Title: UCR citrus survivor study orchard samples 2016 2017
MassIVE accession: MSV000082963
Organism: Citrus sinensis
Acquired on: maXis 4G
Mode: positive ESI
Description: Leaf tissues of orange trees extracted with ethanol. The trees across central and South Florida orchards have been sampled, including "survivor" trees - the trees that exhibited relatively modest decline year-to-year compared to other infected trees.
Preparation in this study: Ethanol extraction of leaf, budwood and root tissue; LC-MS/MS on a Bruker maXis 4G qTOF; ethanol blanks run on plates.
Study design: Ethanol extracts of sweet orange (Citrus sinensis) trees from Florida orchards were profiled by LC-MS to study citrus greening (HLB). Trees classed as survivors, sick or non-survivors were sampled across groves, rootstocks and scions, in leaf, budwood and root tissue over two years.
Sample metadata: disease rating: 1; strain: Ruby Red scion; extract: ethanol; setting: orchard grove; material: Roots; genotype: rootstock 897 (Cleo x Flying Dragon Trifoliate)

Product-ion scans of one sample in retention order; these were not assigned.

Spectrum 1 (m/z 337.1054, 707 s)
80.947:4.0%
115.095:9.4%
170.141:6.9%
190.903:9.4%
198.183:8.0%
202.027:5.4%
209.078:6.5%
235.169:6.5%
288.882:8.7%
289.884:4.0%
308.895:4.3%
310.890:7.2%
319.021:6.9%
329.890:8.0%
331.899:5.4%
335.220:6.9%
337.107:100.0%

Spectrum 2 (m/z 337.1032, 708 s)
99.083:5.0%
109.102:7.4%
111.115:8.0%
149.056:3.5%
189.011:7.7%
198.859:5.6%
242.094:5.9%
244.914:5.9%
271.029:6.2%
280.816:7.1%
308.778:3.3%
309.897:5.9%
317.092:6.2%
318.692:11.2%
335.107:5.3%
337.105:100.0%

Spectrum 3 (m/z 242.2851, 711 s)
85.101:9.6%
115.963:9.2%
116.957:8.3%
155.088:6.7%
161.965:14.6%
173.060:10.8%
174.998:8.8%
175.033:13.3%
189.053:13.3%
195.882:9.2%
200.110:10.0%
202.063:6.7%
212.085:8.3%
215.888:12.1%
225.054:13.7%
234.895:6.2%
238.876:8.3%
242.287:100.0%

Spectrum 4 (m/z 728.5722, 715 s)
133.102:5.7%
264.268:25.7%
276.266:100.0%
277.274:28.5%
294.282:7.8%
518.485:10.7%
530.493:32.3%
531.493:6.7%
532.507:9.6%
548.502:38.5%
549.522:9.1%
566.520:8.3%
710.559:60.6%
711.555:24.5%
712.562:5.7%
724.989:8.4%
725.499:6.3%
726.000:5.9%

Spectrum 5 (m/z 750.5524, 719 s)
76.076:2.3%
184.885:2.5%
221.017:2.2%
248.185:2.5%
255.950:2.7%
351.869:2.5%
385.717:2.3%
393.293:2.7%
454.309:2.3%
481.580:2.5%
496.321:5.2%
651.469:2.2%
707.817:2.4%
708.462:2.8%
736.831:2.3%
747.872:4.2%
748.211:3.7%
750.550:100.0%

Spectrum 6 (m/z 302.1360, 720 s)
85.099:6.3%
160.904:4.8%
162.900:8.9%
163.911:7.8%
164.046:5.6%
196.978:4.8%
228.894:4.1%
235.894:4.8%
237.892:4.3%
248.837:5.4%
283.155:5.6%
302.135:100.0%

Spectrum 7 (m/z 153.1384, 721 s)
110.085:8.9%
112.073:12.9%
124.088:8.5%
125.075:14.9%
136.049:8.9%
141.957:11.7%
153.139:100.0%

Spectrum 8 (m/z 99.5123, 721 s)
88.006:23.3%
97.009:100.0%
98.011:12.0%

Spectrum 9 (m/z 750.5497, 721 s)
80.950:3.1%
93.073:4.1%
182.871:3.1%
211.095:3.1%
233.176:4.1%
278.229:4.8%
286.153:3.8%
317.223:4.5%
356.014:3.9%
433.291:3.1%
488.695:3.6%
496.321:4.0%
542.802:3.1%
747.485:3.8%
747.576:4.3%
747.858:4.8%
748.501:4.2%
750.546:100.0%

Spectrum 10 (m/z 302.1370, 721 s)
116.972:4.2%
138.942:5.4%
157.056:5.1%
162.907:11.6%
199.855:4.8%
202.115:5.4%
219.144:5.4%
236.892:6.5%
253.900:4.2%
257.110:5.4%
262.834:4.8%
271.900:3.4%
275.909:5.9%
277.883:10.2%
283.025:5.1%
302.138:100.0%

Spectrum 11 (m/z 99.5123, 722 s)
74.938:7.1%
79.002:10.6%
88.006:22.4%
97.010:100.0%

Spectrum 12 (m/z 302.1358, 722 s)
89.058:4.6%
109.100:4.8%
117.962:5.5%
139.077:4.6%
139.983:4.1%
162.909:7.8%
209.889:4.1%
230.890:8.5%
238.887:9.8%
247.147:6.4%
261.841:6.4%
262.830:4.1%
273.043:8.5%
276.903:6.4%
280.849:4.8%
280.894:4.3%
283.162:5.5%
302.133:100.0%

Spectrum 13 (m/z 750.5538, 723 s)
81.023:13.5%
147.101:13.0%
151.117:13.5%
184.072:15.9%
278.842:16.4%
290.860:16.9%
292.202:20.8%
313.723:13.5%
409.100:13.5%
410.778:19.3%
425.330:15.0%
485.324:14.5%
575.506:18.8%
587.070:16.4%
747.568:13.5%
747.850:14.0%
748.523:18.4%
750.550:100.0%

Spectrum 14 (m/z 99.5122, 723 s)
78.999:6.7%
88.001:32.7%
89.002:18.8%
92.948:11.5%
97.010:100.0%
98.008:17.0%

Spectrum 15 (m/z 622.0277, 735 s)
95.086:5.6%
129.090:8.6%
175.134:13.7%
224.169:5.6%
245.944:13.7%
261.221:6.8%
302.820:9.0%
311.957:6.2%
329.928:6.2%
335.262:6.4%
351.959:17.1%
356.231:6.2%
477.988:6.4%
538.705:5.8%
619.413:15.2%
619.760:15.2%
620.488:5.8%
622.031:100.0%

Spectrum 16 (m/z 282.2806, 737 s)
82.944:10.2%
125.136:11.4%
142.119:10.6%
160.111:8.7%
161.108:13.3%
194.090:9.5%
209.898:12.5%
221.137:9.9%
221.868:14.8%
233.891:10.6%
240.271:22.7%
243.893:10.6%
249.140:8.7%
258.895:19.7%
259.904:12.1%
261.892:34.5%
261.967:13.3%
282.277:100.0%

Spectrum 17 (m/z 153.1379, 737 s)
109.018:15.9%
133.975:7.0%
135.059:9.9%
136.075:9.9%
137.093:10.9%
142.975:9.0%
153.137:100.0%

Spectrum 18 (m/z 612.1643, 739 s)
207.033:20.7%
223.065:52.1%
225.042:65.0%
226.045:20.1%
227.036:14.7%
281.049:21.5%
283.027:18.1%
297.080:44.5%
298.080:21.2%
299.061:100.0%
300.060:32.1%
301.062:17.1%
355.071:81.6%
356.071:22.2%
371.098:20.3%
373.073:19.5%
374.081:12.8%
595.140:27.8%

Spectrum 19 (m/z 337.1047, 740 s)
80.945:7.1%
109.101:7.4%
149.131:4.3%
203.079:4.9%
210.893:9.8%
214.864:6.5%
228.091:11.1%
298.142:9.2%
298.871:7.4%
308.900:6.8%
309.130:5.2%
337.105:100.0%

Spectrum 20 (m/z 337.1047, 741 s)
135.115:10.3%
142.130:5.7%
145.955:4.1%
172.977:2.7%
184.884:2.1%
186.882:3.5%
193.034:6.2%
204.884:3.5%
214.885:6.0%
218.884:3.9%
261.209:4.7%
277.285:3.1%
288.861:3.9%
296.335:5.8%
300.898:7.2%
308.898:5.8%
337.105:100.0%

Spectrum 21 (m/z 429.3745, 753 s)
90.976:9.1%
97.100:7.1%
121.102:7.1%
145.102:8.4%
163.113:8.2%
165.092:49.3%
187.112:8.4%
191.110:8.2%
192.115:7.5%
201.170:6.8%
204.114:9.4%
205.122:10.3%
244.841:6.4%
342.774:8.4%
353.940:6.4%
387.743:7.3%
411.365:7.8%
429.371:100.0%

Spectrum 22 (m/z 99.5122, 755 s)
88.005:60.9%
96.973:10.9%
97.007:100.0%
98.009:71.1%

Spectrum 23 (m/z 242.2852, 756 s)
82.938:9.5%
128.144:7.4%
183.080:14.5%
189.050:20.7%
197.063:9.5%
200.196:8.7%
201.052:10.3%
201.971:8.7%
205.078:5.0%
210.882:9.5%
211.077:6.6%
213.096:7.0%
228.896:12.4%
233.890:4.5%
238.888:9.9%
242.283:100.0%

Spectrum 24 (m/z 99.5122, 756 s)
79.000:12.2%
79.017:13.5%
83.083:13.5%
88.003:37.5%
96.993:13.5%
97.009:100.0%

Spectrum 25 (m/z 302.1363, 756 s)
80.949:5.2%
90.977:5.7%
122.033:4.0%
151.056:4.5%
162.905:7.2%
199.082:3.4%
206.864:3.8%
214.896:3.4%
216.135:5.0%
228.977:3.1%
236.892:5.7%
237.895:3.4%
242.140:4.6%
259.920:4.5%
261.890:3.8%
274.922:5.0%
283.163:4.1%
302.135:100.0%

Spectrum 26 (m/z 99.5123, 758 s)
74.937:11.5%
83.085:7.3%
88.008:18.5%
95.057:20.0%
97.011:100.0%
97.062:7.7%
98.008:9.6%

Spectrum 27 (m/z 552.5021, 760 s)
105.071:10.8%
178.988:15.8%
184.892:12.1%
191.178:11.8%
210.855:11.8%
254.159:11.5%
262.251:95.3%
264.257:15.8%
268.069:12.1%
280.261:16.2%
309.076:11.8%
516.469:21.2%
527.989:19.2%
529.000:12.1%
534.488:100.0%
535.495:59.3%
536.998:13.5%
550.632:74.4%

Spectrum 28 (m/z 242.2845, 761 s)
75.057:14.7%
82.945:16.7%
90.978:10.3%
128.060:13.2%
167.066:12.3%
174.107:9.3%
179.984:19.6%
185.053:11.8%
187.038:11.8%
187.111:11.8%
189.058:57.4%
197.987:14.2%
199.223:13.7%
202.116:16.7%
213.055:8.8%
218.992:10.3%
228.898:12.3%
242.287:100.0%

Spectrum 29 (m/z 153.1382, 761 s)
111.068:5.8%
125.080:15.5%
131.021:9.7%
153.136:100.0%

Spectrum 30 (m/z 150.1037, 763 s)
105.035:7.9%
107.963:6.4%
111.090:8.2%
116.971:7.5%
121.078:11.6%
126.021:9.7%
132.060:7.1%
133.927:7.5%
150.103:100.0%

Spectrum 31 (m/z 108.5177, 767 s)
88.081:76.2%
97.007:100.0%
98.014:76.2%
100.015:92.9%
101.090:40.5%

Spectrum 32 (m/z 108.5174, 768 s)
79.998:71.9%
89.980:100.0%
97.009:100.0%
98.018:53.1%
106.006:96.9%

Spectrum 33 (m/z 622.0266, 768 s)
180.078:11.9%
190.900:12.7%
208.913:9.4%
269.941:10.6%
284.815:8.6%
284.908:7.5%
285.813:7.3%
320.768:6.9%
336.726:7.5%
354.804:6.7%
373.957:9.4%
477.990:6.5%
533.697:7.9%
540.024:7.7%
558.013:8.8%
593.382:6.5%
605.888:6.7%
622.025:100.0%

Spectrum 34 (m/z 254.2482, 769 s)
95.048:11.9%
117.962:10.0%
125.134:11.9%
140.077:8.7%
166.114:11.4%
184.881:12.3%
189.168:19.2%
198.086:14.2%
199.126:9.1%
212.239:30.1%
228.888:13.7%
231.905:14.2%
254.249:100.0%

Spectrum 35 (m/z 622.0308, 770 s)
140.070:6.0%
158.961:5.2%
190.901:10.5%
240.935:6.4%
255.173:5.2%
269.936:12.2%
287.948:7.7%
303.900:6.9%
316.945:7.1%
477.992:8.4%
492.547:8.1%
531.708:5.6%
540.009:6.9%
619.352:8.1%
619.394:6.6%
619.419:6.4%
620.356:5.8%
622.025:100.0%

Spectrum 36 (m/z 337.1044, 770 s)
114.089:3.7%
146.010:2.7%
151.984:3.0%
153.186:5.3%
174.009:3.0%
181.908:5.0%
186.997:3.7%
196.052:4.0%
213.129:4.4%
218.905:3.7%
235.987:5.7%
269.077:3.4%
269.127:2.7%
288.956:3.0%
297.707:3.0%
310.112:2.8%
319.261:3.0%
337.103:100.0%

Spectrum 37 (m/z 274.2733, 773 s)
106.952:8.6%
107.968:9.4%
111.118:6.4%
148.081:12.4%
170.096:5.2%
172.075:7.1%
190.905:10.5%
203.084:5.6%
218.065:9.4%
224.105:6.0%
226.109:4.5%
229.151:7.9%
250.017:12.7%
256.264:6.4%
269.879:14.6%
272.216:8.2%
272.265:12.4%
274.272:100.0%

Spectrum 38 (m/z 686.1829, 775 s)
223.064:54.9%
225.042:66.8%
226.044:27.4%
266.998:15.5%
268.988:12.6%
281.051:10.2%
285.012:29.0%
297.085:22.1%
299.061:100.0%
300.062:17.3%
355.070:46.7%
357.068:18.4%
359.029:25.7%
371.105:42.7%
372.100:12.6%
380.239:10.2%
429.087:25.4%
686.186:92.0%

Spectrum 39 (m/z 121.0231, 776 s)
76.931:53.6%
82.055:71.4%
95.059:100.0%
97.009:100.0%
118.019:85.7%

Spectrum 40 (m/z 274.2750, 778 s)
89.055:7.5%
120.987:9.4%
143.970:9.7%
162.094:11.2%
185.022:8.2%
204.078:8.6%
205.033:9.0%
215.134:7.1%
226.084:10.5%
229.005:7.9%
232.122:12.4%
233.891:8.2%
234.097:9.4%
248.877:7.1%
256.129:6.7%
256.257:9.0%
274.275:100.0%

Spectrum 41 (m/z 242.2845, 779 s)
90.973:3.3%
109.102:4.7%
127.073:5.0%
147.044:3.5%
160.081:4.3%
171.043:5.4%
172.080:4.5%
173.048:4.7%
173.984:3.3%
179.977:4.5%
189.055:13.8%
197.092:3.9%
200.120:6.2%
201.975:4.9%
204.005:5.8%
225.081:4.5%
230.997:3.3%
242.286:100.0%

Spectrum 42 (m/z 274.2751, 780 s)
80.947:7.0%
88.072:9.2%
90.976:8.5%
98.062:7.4%
107.967:23.5%
133.098:7.4%
151.939:6.6%
162.089:7.4%
173.075:7.0%
204.982:6.6%
205.171:8.1%
212.105:13.6%
218.033:11.0%
230.129:5.1%
230.255:10.7%
274.275:100.0%

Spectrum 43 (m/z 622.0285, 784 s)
82.945:7.3%
123.091:6.6%
166.127:7.6%
182.970:11.0%
184.893:13.5%
209.908:6.6%
243.940:10.3%
267.179:7.1%
331.235:7.6%
343.231:7.6%
351.941:7.3%
447.299:10.1%
452.660:8.5%
452.733:7.1%
482.656:8.7%
556.352:7.8%
619.365:11.7%
622.026:100.0%

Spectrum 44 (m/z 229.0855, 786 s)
119.978:13.2%
145.950:5.3%
146.032:6.6%
146.072:6.6%
147.948:10.9%
155.058:8.6%
161.060:6.8%
175.040:27.9%
176.043:6.6%
181.068:6.8%
186.979:26.1%
187.037:13.7%
187.988:10.4%
188.084:6.6%
188.115:21.3%
189.183:6.1%
214.059:12.7%
229.083:100.0%

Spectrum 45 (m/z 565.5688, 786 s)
113.855:2.2%
188.069:2.2%
281.295:18.6%
282.280:80.5%
283.284:25.3%
284.283:3.9%
299.303:20.7%
300.304:3.7%
301.305:2.4%
309.327:16.0%
310.309:92.3%
311.314:19.3%
312.305:2.3%
327.333:15.3%
328.339:3.3%
352.800:2.4%
356.926:2.5%
565.568:100.0%

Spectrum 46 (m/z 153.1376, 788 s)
95.061:8.5%
110.071:4.9%
111.058:5.2%
119.968:10.1%
125.083:7.5%
133.974:5.4%
135.066:5.4%
153.137:100.0%

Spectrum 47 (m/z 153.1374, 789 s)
83.060:4.9%
95.048:5.4%
95.084:4.7%
108.041:7.6%
110.070:7.9%
125.079:6.2%
136.040:5.9%
143.966:5.2%
146.973:6.4%
153.140:100.0%

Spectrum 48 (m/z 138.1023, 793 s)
115.041:6.1%
116.972:6.9%
119.072:4.3%
138.100:100.0%

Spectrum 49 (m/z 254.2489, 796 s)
85.109:14.9%
90.979:8.0%
97.101:7.6%
115.965:13.3%
123.120:7.6%
132.987:9.2%
145.987:7.2%
147.995:6.4%
153.084:7.6%
163.062:6.8%
171.072:8.0%
194.141:9.2%
207.026:7.6%
212.242:12.5%
215.936:8.0%
237.221:10.0%
246.911:8.4%
254.247:100.0%

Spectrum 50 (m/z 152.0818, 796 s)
74.930:18.5%
82.927:17.7%
93.067:9.7%
94.068:18.5%
98.045:20.2%
110.071:21.8%
110.102:23.4%
111.054:21.0%
111.070:19.4%
111.089:18.5%
115.947:18.5%
123.069:20.2%
124.115:21.0%
132.957:19.4%
133.083:21.0%
134.058:17.7%
152.078:100.0%

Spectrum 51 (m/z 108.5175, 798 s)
90.935:100.0%

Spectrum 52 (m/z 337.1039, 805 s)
97.100:3.3%
113.134:3.3%
126.064:1.6%
132.987:2.1%
133.991:2.7%
140.068:3.0%
188.911:3.5%
234.859:2.0%
242.855:2.1%
269.100:1.6%
280.115:1.9%
291.248:2.2%
296.329:1.6%
308.099:3.2%
310.079:1.7%
335.156:2.0%
335.188:2.3%
337.103:100.0%

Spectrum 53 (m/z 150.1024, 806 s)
80.950:27.9%
81.046:15.6%
108.907:25.3%
118.967:10.4%
130.921:9.1%
133.105:13.0%
134.068:15.6%
135.069:11.0%
150.100:100.0%

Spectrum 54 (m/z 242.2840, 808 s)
90.979:14.7%
99.119:9.1%
107.969:29.4%
119.084:11.9%
139.073:9.5%
170.104:7.9%
175.043:11.1%
182.190:10.3%
183.086:8.3%
189.055:16.7%
197.992:6.7%
199.052:8.3%
201.122:19.8%
201.965:13.1%
217.071:8.3%
227.070:7.1%
227.133:11.5%
242.282:100.0%

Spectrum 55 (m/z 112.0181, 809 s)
84.043:7.8%
85.039:9.2%
86.056:9.6%
88.006:20.2%
88.998:14.2%
97.009:100.0%
98.006:61.0%
99.008:9.9%
100.013:8.9%
101.004:6.0%
101.908:13.1%
102.957:9.9%
106.016:58.5%
107.013:18.8%
109.018:23.8%
109.037:7.4%
110.068:4.6%

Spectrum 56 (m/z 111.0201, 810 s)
82.054:7.5%
82.939:7.1%
88.004:56.9%
97.009:100.0%
100.010:13.6%
103.014:6.4%
106.014:94.9%
106.118:10.2%
107.011:9.8%
109.019:23.4%

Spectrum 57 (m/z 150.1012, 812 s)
80.949:14.8%
95.034:10.0%
107.059:9.3%
116.970:4.4%
122.063:19.6%
123.084:7.8%
134.086:14.1%
148.085:7.4%
150.101:100.0%

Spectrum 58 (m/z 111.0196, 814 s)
88.005:22.7%
89.870:4.8%
97.011:100.0%
98.009:43.2%
100.013:19.0%
100.949:9.5%
106.015:94.1%
106.104:7.7%
107.011:14.3%
108.903:9.9%
109.018:43.6%
111.022:9.2%

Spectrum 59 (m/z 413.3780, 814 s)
80.949:11.5%
97.064:12.8%
101.066:6.0%
107.967:16.5%
109.064:9.2%
123.078:11.2%
134.082:5.7%
173.133:6.7%
185.132:6.0%
239.205:7.6%
243.911:7.6%
243.945:9.9%
244.950:8.5%
246.032:6.7%
303.309:6.7%
342.087:6.7%
358.165:6.0%
413.377:100.0%

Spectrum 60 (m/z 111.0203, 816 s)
77.998:10.2%
84.946:6.2%
86.939:9.0%
88.005:100.0%
89.004:9.6%
97.009:93.2%
98.007:12.1%
100.950:15.8%
101.017:12.7%
102.958:7.1%
106.015:81.7%
107.013:7.8%
109.020:36.3%

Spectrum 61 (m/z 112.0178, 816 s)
88.005:59.6%
89.004:29.2%
97.010:100.0%
98.006:34.2%
100.011:10.0%
101.011:11.9%
106.014:34.6%
107.013:11.2%
109.021:60.8%
109.143:6.2%
110.016:28.9%
112.018:19.6%

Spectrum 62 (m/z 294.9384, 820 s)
90.976:75.8%
98.095:16.5%
158.921:8.2%
158.964:20.3%
161.080:9.5%
166.923:13.9%
170.097:10.4%
180.014:12.5%
185.120:14.3%
226.954:100.0%
229.988:9.1%
252.277:12.5%
254.271:8.2%
255.299:12.5%
268.074:8.7%
290.880:10.0%
293.177:12.5%
293.206:10.0%

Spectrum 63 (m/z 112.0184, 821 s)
88.004:100.0%
89.001:43.9%
90.108:10.9%
97.010:73.9%
98.008:60.7%
100.016:19.8%
100.071:3.6%
106.015:39.6%
107.016:19.1%
109.019:36.3%
109.977:7.6%
110.017:8.3%
112.017:8.9%

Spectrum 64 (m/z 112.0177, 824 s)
85.039:11.0%
87.926:9.6%
88.005:32.1%
89.002:38.7%
97.010:100.0%
98.009:52.1%
100.013:10.5%
101.011:12.0%
106.016:53.1%
107.013:45.5%
109.018:50.7%
110.018:8.6%

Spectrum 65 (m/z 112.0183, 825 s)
83.060:12.3%
87.970:11.6%
88.003:21.9%
88.055:15.1%
88.102:7.5%
89.002:53.4%
97.008:100.0%
98.007:49.3%
99.995:11.6%
100.012:17.1%
100.035:13.0%
100.108:10.3%
101.011:18.5%
106.015:84.2%
106.134:8.9%
107.013:53.4%
109.017:42.5%

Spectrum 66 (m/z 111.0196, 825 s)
79.001:14.2%
88.004:62.5%
89.001:7.8%
97.009:100.0%
98.008:6.5%
99.010:6.1%
100.013:12.6%
101.009:3.6%
106.014:75.4%
107.014:14.2%
109.014:10.7%

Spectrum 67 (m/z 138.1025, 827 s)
93.071:10.0%
99.093:6.1%
110.084:5.2%
118.969:7.4%
122.071:10.0%
138.105:100.0%

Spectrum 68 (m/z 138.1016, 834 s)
80.951:12.5%
97.076:5.2%
110.071:6.1%
121.041:7.5%
123.068:7.8%
138.103:100.0%

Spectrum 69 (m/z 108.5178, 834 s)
80.938:74.0%
97.950:100.0%
98.939:91.3%

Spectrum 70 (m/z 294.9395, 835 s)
90.976:60.4%
91.090:16.2%
97.102:12.9%
102.880:14.5%
116.105:14.0%
151.156:20.1%
154.160:12.9%
158.964:56.4%
165.074:13.4%
171.096:21.2%
171.201:17.9%
178.159:17.9%
226.951:100.0%
231.954:12.9%
238.095:12.9%
245.033:22.4%
252.065:14.5%
254.283:16.2%

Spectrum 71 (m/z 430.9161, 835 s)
90.977:42.4%
158.963:24.9%
163.035:7.1%
184.889:18.9%
185.107:8.5%
215.138:8.2%
226.950:100.0%
227.966:10.0%
243.101:9.3%
252.876:16.0%
270.909:10.7%
285.134:8.2%
286.139:7.5%
286.987:12.1%
294.943:13.5%
362.928:18.9%
389.929:8.9%
429.321:14.2%

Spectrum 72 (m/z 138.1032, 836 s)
80.947:10.7%
97.074:5.5%
98.077:7.6%
99.091:7.9%
111.057:4.8%
120.050:4.5%
121.072:3.8%
138.103:100.0%

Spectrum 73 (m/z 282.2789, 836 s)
80.948:25.7%
83.088:16.1%
90.975:11.5%
125.130:13.8%
134.107:10.6%
150.105:13.3%
213.031:14.7%
216.921:21.6%
216.977:11.5%
220.123:13.8%
221.137:10.6%
221.229:10.6%
240.266:44.9%
249.136:10.6%
262.967:11.0%
267.145:10.6%
267.200:13.8%
282.277:100.0%

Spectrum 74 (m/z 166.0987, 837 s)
80.948:5.3%
83.058:2.6%
122.085:4.7%
123.075:5.8%
124.088:31.0%
125.078:13.0%
139.074:3.6%
140.971:4.7%
148.090:13.9%
149.083:9.4%
166.098:100.0%
